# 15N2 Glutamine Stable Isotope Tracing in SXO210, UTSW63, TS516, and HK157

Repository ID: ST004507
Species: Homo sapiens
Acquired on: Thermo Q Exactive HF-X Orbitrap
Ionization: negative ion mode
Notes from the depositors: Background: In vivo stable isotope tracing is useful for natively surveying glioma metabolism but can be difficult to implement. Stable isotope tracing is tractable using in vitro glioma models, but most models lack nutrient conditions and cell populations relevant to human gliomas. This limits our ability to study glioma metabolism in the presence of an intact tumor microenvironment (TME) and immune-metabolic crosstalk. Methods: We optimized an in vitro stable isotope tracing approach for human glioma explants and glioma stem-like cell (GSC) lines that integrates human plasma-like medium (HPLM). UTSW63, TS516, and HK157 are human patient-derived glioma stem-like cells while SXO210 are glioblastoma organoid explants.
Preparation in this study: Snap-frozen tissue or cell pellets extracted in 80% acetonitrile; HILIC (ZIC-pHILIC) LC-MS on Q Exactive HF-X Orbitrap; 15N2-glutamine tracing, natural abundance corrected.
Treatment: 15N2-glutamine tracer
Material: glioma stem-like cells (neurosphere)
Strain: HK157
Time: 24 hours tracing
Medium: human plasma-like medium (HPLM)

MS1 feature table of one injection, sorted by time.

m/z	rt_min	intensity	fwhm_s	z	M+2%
385.833	14.78	5.4e4	7	-	-
356.979	14.78	4.5e4	12	-	-
224.843	14.80	1.0e5	25	-	-
94.980	14.86	4.6e5	12	-	-
168.949	14.86	4.3e5	6	-	-
223.022	14.94	4.5e4	25	-	-
221.049	14.94	3.7e4	13	-	-
169.566	14.94	3.3e4	9	-	-
92.011	14.98	1.7e5	12	-	-
384.930	14.98	1.3e5	23	-	-
362.969	14.98	8.6e4	11	-	-
402.084	14.98	8.0e4	13	-	-
197.058	14.98	5.2e4	8	-	-
384.956	15.00	7.0e5	13	-	-
385.108	15.00	5.8e5	9	1	-
196.059	15.00	3.6e5	11	-	-
224.028	15.00	3.1e5	11	-	-
240.059	15.00	2.9e5	13	-	-
196.984	15.00	2.4e5	12	-	-
241.056	15.00	2.0e5	13	-	-
246.981	15.00	1.2e5	9	-	-
237.080	15.00	1.2e5	11	-	-
270.078	15.00	7.4e4	11	-	-
116.997	15.00	4.8e4	11	-	-
346.974	15.00	4.1e4	16	-	-
169.001	15.02	2.1e5	13	-	-
384.825	15.02	1.8e5	11	1	-
384.947	15.02	1.4e5	8	-	-
384.925	15.02	1.2e5	7	-	-
80.917	15.02	7.0e4	12	-	-
297.047	15.02	6.0e4	12	-	-
84.009	15.02	4.6e4	8	-	-
85.004	15.02	3.9e4	15	-	-
111.006	15.02	3.4e4	18	-	-
168.997	15.06	1.5e5	6	-	-
384.998	15.06	1.1e5	5	-	-
384.940	15.06	6.4e4	18	-	-
76.988	15.08	1.3e5	12	-	-
172.958	15.18	6.5e5	3	-	-
232.924	15.18	2.3e5	3	-	-
146.966	15.18	8.0e4	7	-	-
96.960	15.18	7.3e4	6	-	-
234.986	15.18	4.6e4	10	-	-
168.977	15.20	1.6e5	14	-	-
154.947	15.20	1.2e5	3	-	-
185.010	15.20	1.0e5	6	-	-
73.029	15.23	4.1e5	8	-	-
168.947	15.31	3.8e5	6	-	-
385.113	15.33	6.1e5	14	-	-
94.982	15.35	8.4e4	10	-	-
149.009	15.39	1.0e5	10	-	-
362.969	15.39	9.1e4	8	-	-
87.047	15.39	5.4e4	17	-	-
165.986	15.41	3.0e5	7	-	-
165.040	15.41	2.6e5	9	-	-
96.244	15.41	2.6e5	24	-	-
196.984	15.41	2.0e5	8	-	-
224.843	15.41	1.8e5	9	-	-
84.009	15.41	1.8e5	7	-	-
164.061	15.41	1.7e5	10	-	-
91.022	15.41	1.7e5	10	-	-
96.245	15.41	1.7e5	15	-	-
224.028	15.41	1.5e5	9	-	-
240.059	15.41	1.4e5	7	-	-
196.059	15.41	1.3e5	5	-	-
148.051	15.41	1.2e5	6	-	-
94.963	15.41	1.2e5	12	-	-
241.056	15.41	1.1e5	9	-	-
122.036	15.41	1.1e5	6	-	-
263.035	15.41	1.1e5	16	-	-
74.025	15.41	1.1e5	8	-	-
92.011	15.41	1.0e5	6	-	-
400.966	15.41	9.8e4	14	-	-
95.025	15.41	8.9e4	9	-	-
237.080	15.41	8.6e4	6	-	-
241.039	15.41	8.2e4	14	-	-
313.078	15.41	8.2e4	14	-	-
123.056	15.41	7.7e4	7	-	-
102.019	15.41	6.1e4	9	-	-
110.024	15.41	5.6e4	6	-	-
212.979	15.41	5.5e4	13	-	-
99.009	15.41	5.2e4	9	-	-
184.984	15.41	5.2e4	12	-	-
146.987	15.41	4.8e4	13	-	-
78.967	15.41	4.5e4	9	-	-
100.004	15.41	4.5e4	14	-	-
129.055	15.41	4.4e4	15	-	-
77.590	15.41	3.9e4	36	-	-
89.485	15.41	3.9e4	9	-	-
91.030	15.43	3.0e5	7	-	-
98.025	15.43	2.4e5	9	-	-
107.025	15.43	1.9e5	7	-	-
242.985	15.43	1.7e5	16	-	-
88.004	15.43	1.3e5	14	-	-
92.025	15.43	1.3e5	6	-	-
97.041	15.43	1.1e5	8	-	-
137.940	15.43	1.1e5	9	-	-
124.051	15.43	1.0e5	6	-	-
108.020	15.43	1.0e5	7	-	-
165.058	15.43	9.0e4	14	-	-
126.019	15.43	8.3e4	8	-	-
176.983	15.43	7.5e4	13	-	-
115.040	15.43	7.4e4	9	-	-
300.890	15.43	6.6e4	16	-	-
93.009	15.43	6.2e4	6	-	-
157.087	15.43	6.1e4	9	-	-
297.047	15.43	6.1e4	8	-	-
225.007	15.43	5.4e4	9	-	-
313.053	15.43	5.2e4	9	-	-
100.040	15.43	5.1e4	7	-	-
178.030	15.43	5.0e4	19	-	-
292.958	15.43	4.7e4	13	-	-
212.075	15.43	4.5e4	14	-	-
93.018	15.43	4.3e4	21	-	-
77.646	15.43	3.7e4	12	-	-
168.687	15.43	3.6e4	6	-	-
109.040	15.45	4.5e5	9	-	-
86.025	15.45	2.1e5	9	-	-
132.056	15.45	1.8e5	5	-	-
96.009	15.45	1.8e5	9	-	-
82.030	15.45	1.7e5	8	-	-
76.988	15.45	1.6e5	5	-	-
134.036	15.45	1.5e5	7	-	-
111.020	15.45	1.3e5	7	-	-
124.999	15.45	1.3e5	9	-	-
385.017	15.45	1.2e5	7	-	-
246.981	15.45	1.2e5	10	-	-
99.020	15.45	1.1e5	7	-	-
114.019	15.45	1.0e5	9	-	-
125.035	15.45	9.1e4	7	-	-
224.845	15.45	8.9e4	10	-	-
136.051	15.45	8.9e4	8	-	-
85.004	15.45	8.3e4	6	-	-
138.067	15.45	7.9e4	6	-	-
110.036	15.45	7.8e4	7	-	-
116.035	15.45	7.8e4	8	-	-
88.040	15.45	7.6e4	9	-	-
99.045	15.45	6.3e4	6	-	-
244.982	15.45	6.0e4	16	-	-
338.988	15.45	5.9e4	9	-	-
150.067	15.45	5.7e4	7	-	-
123.020	15.45	5.2e4	7	-	-
145.052	15.45	4.8e4	9	-	-
126.031	15.45	4.6e4	9	-	-
168.415	15.45	3.3e4	13	-	-
283.264	15.47	2.8e5	8	-	-
95.980	15.47	2.7e5	15	-	-
169.001	15.47	2.6e5	14	-	-
182.964	15.47	2.0e5	15	-	-
105.046	15.47	1.1e5	7	-	-
112.999	15.47	1.0e5	8	-	-
113.035	15.47	8.0e4	9	-	-
96.985	15.47	5.4e4	9	-	-
101.079	15.47	4.8e4	15	-	-
134.047	15.47	4.6e4	5	-	-
127.015	15.47	4.4e4	16	-	-
156.998	15.47	4.3e4	16	-	-
142.051	15.47	3.7e4	15	-	-
168.993	15.49	6.8e5	23	-	-
96.969	15.49	3.6e5	17	-	-
168.996	15.49	2.3e5	9	-	-
156.991	15.49	2.0e5	13	-	-
384.994	15.49	2.0e5	9	-	-
167.020	15.49	1.2e5	10	-	-
129.092	15.49	1.1e5	9	-	-
89.024	15.49	8.1e4	16	-	-
122.967	15.49	7.7e4	10	-	-
134.973	15.49	4.8e4	14	-	-
136.991	15.49	4.5e4	13	-	-
89.044	15.49	4.0e4	15	-	-
169.029	15.50	7.2e5	3	-	-
128.035	15.50	2.2e5	13	-	-
96.977	15.50	1.7e5	12	-	-
102.064	15.50	1.5e5	10	-	-
101.062	15.50	1.2e5	9	-	-
299.002	15.50	7.1e4	10	-	-
180.017	15.50	6.9e4	10	-	-
156.001	15.50	6.9e4	9	-	-
164.011	15.50	6.8e4	9	-	-
101.042	15.50	5.3e4	14	-	-
131.089	15.50	5.2e4	9	-	-
